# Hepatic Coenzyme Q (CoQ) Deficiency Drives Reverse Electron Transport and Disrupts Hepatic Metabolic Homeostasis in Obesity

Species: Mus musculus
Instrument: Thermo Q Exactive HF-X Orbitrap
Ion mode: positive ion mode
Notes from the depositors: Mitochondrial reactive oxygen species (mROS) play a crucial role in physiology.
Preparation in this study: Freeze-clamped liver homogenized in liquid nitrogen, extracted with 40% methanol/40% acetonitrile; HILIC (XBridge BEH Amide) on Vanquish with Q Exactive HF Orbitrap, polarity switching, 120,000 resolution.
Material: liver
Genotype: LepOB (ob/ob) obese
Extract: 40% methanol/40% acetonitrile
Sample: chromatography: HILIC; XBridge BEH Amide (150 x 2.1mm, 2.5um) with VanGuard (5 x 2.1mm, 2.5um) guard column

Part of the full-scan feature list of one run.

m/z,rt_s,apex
147.977,598,1.1e5
212.897,598,1.1e5
162.009,598,1.1e5
220.895,598,7.1e4
328.205,598,5.6e4
165.139,598,5.4e4
164.007,598,5.4e4
187.999,598,5.0e4
146.948,598,4.6e4
104.953,598,2.7e4
172.988,598,2.6e4
189.997,598,2.6e4
673.072,598,2.1e4
146.916,598,1.9e4
150.113,598,1.8e4
196.885,598,1.7e4
145.414,598,1.7e4
161.024,598,1.5e4
163.112,598,1.5e4
144.552,598,1.4e4
178.123,599,1.6e5
671.075,599,6.4e4
267.885,599,4.2e4
358.368,599,3.9e4
120.983,599,3.4e4
250.941,599,3.2e4
187.004,599,2.5e4
395.196,599,2.4e4
80.940,599,1.7e4
195.074,599,1.7e4
122.981,599,1.6e4
105.935,599,1.5e4
669.080,600,1.7e5
184.028,600,1.3e5
263.050,600,1.2e5
144.950,600,1.1e5
422.068,600,7.1e4
192.888,600,7.0e4
184.165,600,4.3e4
197.165,600,3.2e4
